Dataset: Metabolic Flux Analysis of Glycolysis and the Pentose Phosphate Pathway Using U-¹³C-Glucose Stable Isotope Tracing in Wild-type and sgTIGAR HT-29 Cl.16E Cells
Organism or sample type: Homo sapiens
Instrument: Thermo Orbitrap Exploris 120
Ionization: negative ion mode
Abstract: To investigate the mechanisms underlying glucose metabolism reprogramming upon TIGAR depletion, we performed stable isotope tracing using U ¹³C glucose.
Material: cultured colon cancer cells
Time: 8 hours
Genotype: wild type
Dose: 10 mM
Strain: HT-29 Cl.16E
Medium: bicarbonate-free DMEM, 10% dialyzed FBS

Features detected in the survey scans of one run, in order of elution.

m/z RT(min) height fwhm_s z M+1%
285.0778 3.63 3.8e5 5 - -
154.0623 3.63 3.7e5 5 - -
114.9196 3.63 3.4e5 9 - -
518.6067 3.63 3.3e5 2 - -
236.7994 3.63 3.1e5 2 - -
345.9329 3.63 2.9e5 2 - -
520.6036 3.63 2.9e5 3 - -
230.8011 3.63 2.8e5 2 - -
233.7998 3.63 2.7e5 2 - -
344.9316 3.63 2.5e5 2 - -
828.3680 3.63 2.5e5 2 - -
516.6094 3.63 2.4e5 2 - -
444.6737 3.63 2.3e5 2 - -
275.0540 3.63 2.3e5 3 - -
346.9317 3.63 2.3e5 2 - -
458.6507 3.63 2.2e5 3 - -
504.6296 3.63 2.2e5 2 - -
253.2173 3.63 2.2e5 10 - -
342.9338 3.63 2.2e5 2 - -
500.6354 3.63 2.2e5 2 - -
462.6450 3.63 2.2e5 2 - -
502.6327 3.63 2.1e5 2 - -
560.5910 3.63 2.1e5 2 - -
442.6768 3.63 2.1e5 2 - -
810.3963 3.63 2.1e5 2 - -
476.6217 3.63 1.9e5 3 - -
239.0773 3.63 1.8e5 5 - -
808.3998 3.63 1.8e5 1 - -
814.3910 3.63 1.8e5 2 - -
155.8656 3.64 9.9e5 2 - -
164.0717 3.64 7.8e5 9 - -
183.9309 3.64 5.7e5 3 - -
203.0674 3.64 5.6e5 2 - -
134.0473 3.64 4.3e5 20 - -
201.0710 3.64 3.5e5 5 - -
234.8023 3.64 3.3e5 2 - -
578.5624 3.64 3.3e5 2 - -
209.1547 3.64 3.2e5 14 - -
576.5651 3.64 2.9e5 2 - -
234.7987 3.64 2.8e5 2 - -
328.7566 3.64 2.3e5 3 - -
231.8027 3.64 2.3e5 2 - -
98.9491 3.64 2.2e5 4 - -
574.5683 3.64 2.0e5 2 - -
232.7986 3.64 2.0e5 2 - -
228.8037 3.64 2.0e5 2 - -
85.9996 3.64 1.9e5 2 - -
202.0788 3.64 1.5e6 11 - -
203.0866 3.64 8.4e5 11 - -
151.0627 3.64 7.7e5 4 - -
116.0628 3.64 4.7e5 11 - -
281.2486 3.64 3.8e5 12 1 28
159.0411 3.64 3.8e5 2 - -
318.9798 3.64 3.2e5 11 - -
130.0510 3.64 3.0e5 10 - -
202.8032 3.64 2.3e5 3 - -
174.8396 3.64 2.2e5 2 - -
536.5777 3.64 2.1e5 2 - -
710.4535 3.64 2.0e5 1 - -
844.3420 3.64 1.9e5 2 - -
126.9051 3.64 1.9e5 3 - -
842.3442 3.64 1.9e5 2 - -
114.0561 3.64 1.4e6 7 1 9
104.0353 3.64 5.7e5 2 - -
201.8020 3.64 4.6e5 3 - -
120.0488 3.64 4.1e5 3 - -
282.7778 3.64 3.5e5 3 - -
592.5391 3.64 3.3e5 2 - -
189.8614 3.64 2.8e5 2 - -
172.8301 3.64 2.6e5 3 - -
534.5804 3.64 2.6e5 2 - -
594.5361 3.64 2.3e5 2 - -
138.8901 3.64 2.2e5 3 - -
172.8425 3.64 2.1e5 2 - -
590.5418 3.64 2.0e5 2 - -
474.6248 3.64 1.9e5 2 - -
184.9273 3.65 1.8e6 2 1 10
153.8686 3.65 1.4e6 3 - -
284.7749 3.65 5.1e5 3 - -
253.0929 3.65 5.0e5 4 1 13
286.7720 3.65 4.2e5 3 - -
144.8664 3.65 3.4e5 2 - -
608.5133 3.65 2.5e5 1 - -
302.7460 3.65 2.2e5 2 - -
610.5100 3.65 2.1e5 2 - -
135.8948 3.65 1.7e6 1 - -
255.2330 3.65 9.3e5 35 - -
116.0717 3.65 7.6e5 6 - -
121.9441 3.65 3.8e5 2 - -
226.8163 3.65 2.5e5 2 - -
146.8635 3.65 2.1e5 4 - -
190.8592 3.65 1.9e5 2 - -
119.9470 3.66 1.1e6 2 - -
146.9660 3.66 6.9e5 1 - -
300.7489 3.66 3.0e5 2 - -
90.0278 3.66 2.8e5 11 - -
298.7518 3.66 1.9e5 2 - -
74.0240 3.66 6.9e5 4 - -
116.9725 3.66 4.5e5 2 - -
233.0302 3.66 3.6e5 1 - -
204.0045 3.66 2.1e5 1 - -
231.0235 3.67 3.3e5 1 - -
118.0422 3.67 1.3e6 2 - -
367.1053 3.67 8.1e5 2 1 13
168.9893 3.67 7.1e5 18 - -
378.1421 3.67 6.5e5 2 - -
108.9020 3.67 5.8e5 3 - -
110.8990 3.67 3.9e5 3 - -
113.0244 3.67 3.0e5 4 - -
135.9210 3.67 2.6e5 2 - -
372.1221 3.67 2.1e5 1 - -
366.1089 3.67 2.0e5 1 - -
378.1492 3.68 1.7e6 2 - -
112.9856 3.68 1.3e6 2 - -
372.1290 3.68 1.2e6 1 - -
85.0043 3.68 6.7e5 9 - -
116.9725 3.68 6.0e5 1 - -
381.1498 3.68 2.2e5 1 - -
118.9696 3.68 2.0e5 3 - -
114.0561 3.68 1.2e6 6 - -
179.0561 3.68 1.2e6 11 1 8
201.0255 3.68 1.0e6 8 - -
317.1178 3.68 8.6e5 1 - -
395.1053 3.68 7.0e5 1 - -
118.0510 3.68 4.6e5 10 - -
75.0088 3.68 4.5e5 13 - -
389.0852 3.68 4.5e5 1 - -
313.1044 3.68 2.8e5 1 - -
311.0978 3.68 2.6e5 1 - -
83.0251 3.68 2.3e5 5 - -
275.1080 3.68 2.0e5 1 - -
316.1214 3.68 1.9e5 1 - -
286.1039 3.68 2.1e5 1 - -
234.9758 3.68 1.9e5 29 - -
132.9464 3.69 9.6e5 2 - -
119.0350 3.69 4.6e5 5 - -
269.0794 3.69 3.0e5 2 - -
312.9266 3.69 2.0e5 15 - -
71.0139 3.69 1.1e6 3 1 4
101.0244 3.69 6.3e5 4 1 6
89.0429 3.70 1.7e6 2 - -
123.0484 3.70 1.4e6 5 - -
113.0244 3.70 9.3e5 2 - -
136.0518 3.70 4.8e5 3 - -
116.9725 3.70 4.2e5 3 - -
87.0087 3.70 2.3e5 5 - -
760.7434 3.70 2.0e5 12 - -
105.0379 3.71 1.7e6 3 - -
85.0295 3.71 5.4e5 4 1 8
76.0396 3.71 4.6e5 4 - -
90.0188 3.71 4.4e5 4 - -
100.0306 3.71 3.1e5 4 - -
91.0311 3.71 2.2e5 5 - -
167.0657 3.71 9.7e5 4 - -
860.7183 3.71 1.9e5 10 - -
161.0456 3.72 3.8e5 6 - -
130.0874 3.73 8.3e5 9 - -
113.0245 3.73 7.0e5 3 - -
134.9434 3.73 9.5e5 8 - -
818.7855 3.74 5.8e5 8 - -
822.7814 3.74 2.2e5 4 - -
172.0010 3.74 1.9e5 5 - -
624.8289 3.74 6.8e5 8 1 21
820.7832 3.74 5.2e5 8 - -
724.8039 3.74 2.1e5 2 - -
352.9583 3.74 2.1e5 3 - -
1016.7366 3.74 2.1e5 4 - -
332.8959 3.74 2.0e5 4 - -
524.8545 3.75 8.8e5 8 1 17
428.8749 3.75 7.8e5 8 1 16
720.8085 3.75 6.9e5 8 - -
156.9865 3.75 6.1e5 2 - -
230.9234 3.75 5.4e5 9 - -
918.7601 3.75 3.7e5 8 - -
203.0822 3.75 2.8e5 9 - -
622.8314 3.75 9.1e5 8 - -
232.9206 3.75 2.7e5 8 - -
156.9847 3.75 2.7e5 2 - -
722.8061 3.76 5.6e5 9 1 22
454.9175 3.76 8.7e5 8 - -
526.8519 3.76 5.7e5 8 - -
1040.7820 3.76 5.5e5 4 - -
430.8728 3.76 2.4e5 4 - -
626.8270 3.76 2.1e5 9 - -
426.8774 3.77 1.5e6 8 - -
916.7622 3.77 3.7e5 5 1 22
352.9583 3.77 2.2e5 5 - -
257.9693 3.77 2.1e5 5 - -
156.0060 3.77 3.1e5 2 - -
152.9959 3.78 1.2e6 2 - -
356.9411 3.78 6.4e5 8 1 14
201.0255 3.79 9.3e5 4 - -
338.9690 3.79 6.4e5 11 - -
112.0517 3.79 4.7e5 27 - -
250.9728 3.79 1.8e5 2 - -
533.9283 3.79 3.0e5 8 - -
158.9952 3.80 7.0e5 1 - -
924.8328 3.80 3.6e5 9 - -
630.9019 3.81 1.9e6 11 - -
355.9194 3.81 2.1e5 11 - -
